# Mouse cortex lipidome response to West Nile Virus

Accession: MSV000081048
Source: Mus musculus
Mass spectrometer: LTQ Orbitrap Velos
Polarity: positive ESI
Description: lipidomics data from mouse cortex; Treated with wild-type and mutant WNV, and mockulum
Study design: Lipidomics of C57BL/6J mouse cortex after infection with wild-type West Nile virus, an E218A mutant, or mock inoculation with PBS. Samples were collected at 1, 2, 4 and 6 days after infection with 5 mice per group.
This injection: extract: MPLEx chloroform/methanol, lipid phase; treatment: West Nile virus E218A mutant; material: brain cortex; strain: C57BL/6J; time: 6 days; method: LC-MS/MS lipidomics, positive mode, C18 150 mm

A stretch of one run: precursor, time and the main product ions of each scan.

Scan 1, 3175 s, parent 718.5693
strong (>30%): 183.9831
medium (5-30%): 576.5274 577.5023
weak (<5%): 575.5384

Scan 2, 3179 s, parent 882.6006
strong (>30%): 601.7455 794.5205 795.2468 823.6571
medium (5-30%): 195.7978 348.1949 541.3230 653.4622 665.6039 670.4661 682.6445 699.6917 720.4398 735.1760 737.7867 749.4418 756.1086 822.6737 845.9202 864.8267
weak (<5%): 317.2676 349.6989 768.9606

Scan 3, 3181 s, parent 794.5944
strong (>30%): 183.9942 735.4982
medium (5-30%): 184.9762 185.9858 611.5254 653.5523

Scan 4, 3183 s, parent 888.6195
strong (>30%): 283.0186
medium (5-30%): 146.9817 184.0727 262.0492 262.0829 284.0224 606.5546 623.4957
weak (<5%): 109.1017 265.0079

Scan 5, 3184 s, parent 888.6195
strong (>30%): 262.1510 283.0055 450.3929 500.2417 623.4980 730.7914 746.8674 845.8206 870.6575 871.5477
medium (5-30%): 264.0019 284.3188 606.4871 627.6966 741.7987 801.6613 816.8977 829.7710 838.7004 851.8915 875.4956

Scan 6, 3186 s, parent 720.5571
strong (>30%): 184.0165 579.5565
medium (5-30%): 185.0372 185.9749 285.2931 313.3572 523.5586 540.9399 541.6088
weak (<5%): 577.5472 703.4563

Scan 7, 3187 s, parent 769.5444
strong (>30%): 628.5552
medium (5-30%): 626.5544 627.5630 710.5125

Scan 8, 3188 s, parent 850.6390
strong (>30%): 184.1091 578.5923 610.4910 820.2733 832.7791
medium (5-30%): 263.1048 437.2775 526.3022 574.7355 625.5994 666.5303 709.7650 762.6152 815.6177

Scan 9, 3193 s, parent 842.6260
strong (>30%): 657.6086
medium (5-30%): 655.5681 656.6066 701.6846
weak (<5%): 744.5288

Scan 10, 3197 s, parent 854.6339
strong (>30%): 524.4677 627.7608 669.5627 671.3707 702.1105 703.7054 776.5370 806.7928 836.5310
medium (5-30%): 245.9775 309.1707 418.1945 453.9419 490.4770 513.0240 527.2712 586.4370 658.8540 693.7122 752.9918 783.0913 794.8309 816.3634 837.5686 845.5790

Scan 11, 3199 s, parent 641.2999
strong (>30%): 247.1106 283.1899 299.2811 355.4123 368.2820 394.2023
medium (5-30%): 230.1223 339.3123 372.8161 599.8943 623.8758 627.1924

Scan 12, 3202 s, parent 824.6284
strong (>30%): 184.0731
medium (5-30%): 185.0772 198.0885 283.2629
weak (<5%): 186.0781 201.1092 311.2948

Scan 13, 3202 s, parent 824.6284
strong (>30%): 324.2013 413.3637 497.5438 626.8901 644.8965 662.7675 701.7499 766.1996 774.4252 779.3003 781.4170 806.6873
medium (5-30%): 184.1227 298.2981 311.2918 363.9041 436.3595 470.7501 625.8286 639.7115 646.4059 655.6326 700.7521 726.6520 727.6119 737.7639 780.4915 789.5559

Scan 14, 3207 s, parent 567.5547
strong (>30%): 450.5122 511.3451 549.2639
medium (5-30%): 145.9114 216.2514 283.2479 321.2246 343.2827 350.4275 481.2949 487.4115 488.4263 546.1143 550.6263
weak (<5%): 512.2308

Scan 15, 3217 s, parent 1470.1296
strong (>30%): 734.7026 735.6023
medium (5-30%): 736.5585 748.6173 749.6062 918.6158
weak (<5%): 750.6256 917.5863 1410.0312

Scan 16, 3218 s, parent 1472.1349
strong (>30%): 184.0733
medium (5-30%): 185.0769 186.0776
weak (<5%): 124.9998

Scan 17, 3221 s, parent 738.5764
strong (>30%): 184.0733 185.0769 186.0777
medium (5-30%): 187.0810
weak (<5%): 124.9997

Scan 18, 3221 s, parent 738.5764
strong (>30%): 184.0009 185.0943 186.0912
medium (5-30%): 186.9869
weak (<5%): 164.1960

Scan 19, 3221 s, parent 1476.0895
strong (>30%): 734.7097 735.5483 736.7006 737.5603 738.6698 742.6034 756.6393
medium (5-30%): 739.8011 748.5745 751.8257 1022.7146
weak (<5%): 478.3719 743.3914 753.4491 866.9755 921.8250 924.2838 1095.0287 1347.2812

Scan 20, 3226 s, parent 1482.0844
strong (>30%): 734.7004 735.7668 736.7686 746.6465 747.7303 748.7043 1113.8387 1114.5735
medium (5-30%): 551.6653 737.6386 745.8137 751.7539 761.6523 762.7175 857.6520 917.8632 985.5393 1115.7665 1219.7865 1222.1750 1224.1233 1298.0938 1422.2350 1438.9633 1469.3059
weak (<5%): 946.2797 1189.6503 1457.3151

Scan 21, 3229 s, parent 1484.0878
strong (>30%): 694.6293 734.6904 735.6432 736.6945
medium (5-30%): 737.5629 748.6428 750.7923 753.6929 931.7972 1117.9119 1468.0676
weak (<5%): 566.5057 747.4723 749.5557 814.2435 934.9177 936.7760 1370.0811 1423.8950

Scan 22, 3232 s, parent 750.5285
strong (>30%): 365.3157 387.2683
medium (5-30%): 198.0353 198.9984 200.2355 267.1962 364.2686 366.1364 386.4118 544.1382 732.4763
weak (<5%): 701.0409

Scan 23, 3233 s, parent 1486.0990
strong (>30%): 753.8945 1119.3870
medium (5-30%): 695.6844 728.7556 754.7170 855.8071 858.6860 934.8958 1120.9531 1392.2250 1469.1180
weak (<5%): 285.1957 482.1129 755.4968 1140.9349

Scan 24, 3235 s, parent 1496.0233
strong (>30%): 734.6123 735.5962 736.5997 760.6003 761.6403 762.6302
medium (5-30%): 737.6620 748.5670 749.5931 750.6487 763.6418 774.6752 775.6578 776.6510 918.7305 919.7133 944.7051 945.6710 1437.0850
weak (<5%): 364.2784

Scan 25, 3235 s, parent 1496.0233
strong (>30%): 734.6019 735.6052 760.6191 761.6251
medium (5-30%): 736.6050 748.5981 749.6364 762.7335 774.5583 775.6050 918.7123 944.7914 1436.1110
weak (<5%): 917.7236 943.6552

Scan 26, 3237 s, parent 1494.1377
strong (>30%): 734.6107 760.6149
medium (5-30%): 732.6199 748.6427 761.6144 762.7082 774.6078 943.6847 944.7036 945.6597 1435.1724
weak (<5%): 731.6800 733.6146 917.6443

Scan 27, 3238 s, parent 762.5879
strong (>30%): 183.9783
medium (5-30%): 184.9974 186.0150

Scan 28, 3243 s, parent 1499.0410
strong (>30%): 184.0730
medium (5-30%): 124.9996 185.0766 186.0774
weak (<5%): 98.9839

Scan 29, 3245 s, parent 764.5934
strong (>30%): 184.0731 185.0768 186.0775
medium (5-30%): 187.0808
weak (<5%): 124.9997

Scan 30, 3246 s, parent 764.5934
strong (>30%): 184.0397 185.0353
medium (5-30%): 186.0255 187.0628 342.2516 533.2850 623.8470 721.2814
weak (<5%): 482.3508

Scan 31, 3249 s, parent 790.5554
strong (>30%): 605.5942 649.6877
medium (5-30%): 264.1836 610.7256 628.6618 772.3912
weak (<5%): 240.3053 262.1547

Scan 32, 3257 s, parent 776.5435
strong (>30%): 198.1247
medium (5-30%): 199.2337 391.1854
weak (<5%): 200.0311

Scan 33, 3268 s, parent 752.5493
strong (>30%): 610.4236 611.5891
medium (5-30%): 274.3571 423.2516

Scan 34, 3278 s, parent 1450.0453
strong (>30%): 364.3421 724.6226 725.6310 726.5734 948.8922
medium (5-30%): 342.6945 361.1958 363.3817 365.4453 583.6484 584.8292 586.2901 606.0292 672.7387 704.6121 708.6345 760.5067 946.9701 947.7178 1306.2290 1391.0745 1432.7653
weak (<5%): 319.3122 366.3907 420.3928 610.7574 755.2915 863.7987

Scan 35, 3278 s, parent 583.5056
strong (>30%): 135.0351 175.1239 305.3157 481.6537 561.1741 565.6633 583.5143
medium (5-30%): 160.8551 183.1870 197.0133 467.3785 549.3153

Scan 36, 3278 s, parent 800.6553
strong (>30%): 184.0730 198.0886
medium (5-30%): 124.9995 139.0154 185.0766 186.0776

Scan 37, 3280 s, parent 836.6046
strong (>30%): 184.0098 651.5928
medium (5-30%): 185.1088
weak (<5%): 186.0596

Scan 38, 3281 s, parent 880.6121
strong (>30%): 385.3615 389.3901 580.5168 739.6306 793.8102
medium (5-30%): 218.9434 411.3069 440.3269 694.0594 695.6301 790.1339 862.7126
weak (<5%): 166.0368

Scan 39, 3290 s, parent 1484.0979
strong (>30%): 551.2757 651.7074 734.6311 735.5640 748.4655 749.8646 1197.8845
medium (5-30%): 333.6964 509.1099 552.5560 709.3511 715.4464 760.7042 786.5927 937.6896 1024.4104 1047.8226 1260.9576
weak (<5%): 437.4682 1030.6442

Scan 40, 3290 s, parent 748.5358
strong (>30%): 184.0995 625.6138
medium (5-30%): 171.0982 387.3672 603.6308 704.4672 705.3921 730.6487
weak (<5%): 368.2674 461.2296 579.5334 608.3208

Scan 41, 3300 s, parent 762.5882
strong (>30%): 184.0732
medium (5-30%): 185.0768 186.0775

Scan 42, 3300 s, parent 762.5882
strong (>30%): 184.0625
medium (5-30%): 185.0827 185.8806 263.0267 378.3577 595.1176 645.3262
weak (<5%): 194.1054

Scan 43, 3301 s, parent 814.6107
strong (>30%): 184.0732 185.0769 186.0776
medium (5-30%): 187.0809
weak (<5%): 124.9997

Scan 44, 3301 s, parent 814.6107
strong (>30%): 184.0275 185.0784 186.0211
medium (5-30%): 187.0818 607.5529
weak (<5%): 527.6097 630.7886

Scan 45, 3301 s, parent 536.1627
strong (>30%): 149.0449 281.0511 299.0617 344.9765
medium (5-30%): 167.0554 221.0845 223.0636 225.0429 239.0949 326.9655 341.0174 359.0285 415.0366
weak (<5%): 147.0657 283.0304

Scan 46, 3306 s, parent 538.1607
strong (>30%): 149.0447 281.0506 283.0480 299.0612 300.0620 301.0584 346.9735 417.0342
medium (5-30%): 147.0656 150.0436 151.0413 167.0552 169.0518 221.0840 223.0665 225.0452 239.0943 282.0508 328.9625 343.0156 344.9759 345.9756 359.0276 361.0255 415.0347 416.0391
weak (<5%): 326.9638 360.0285

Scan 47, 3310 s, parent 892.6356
strong (>30%): 526.6718 627.6058 656.7469 709.2837 734.5223 832.9161 833.5315
medium (5-30%): 215.9199 291.0753 322.1069 353.2848 380.9961 506.4297 560.6724 568.7629 588.2103 600.7611 608.3455 651.7433 725.0128 737.7441 748.6445 760.5347 786.1151 812.6897 836.8896 856.8638 860.8734

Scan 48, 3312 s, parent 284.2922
strong (>30%): 157.0892 163.1309 267.2226
medium (5-30%): 135.1635

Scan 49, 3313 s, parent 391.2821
strong (>30%): 293.3030 391.2795
medium (5-30%): 292.2998

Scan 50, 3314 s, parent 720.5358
strong (>30%): 579.5253
medium (5-30%): 184.0733 577.5195 578.5220
weak (<5%): 95.0856

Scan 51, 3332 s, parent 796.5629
strong (>30%): 653.5973 655.5800
medium (5-30%): 184.0451 627.5444 652.7183 654.6411 656.2621 737.6125
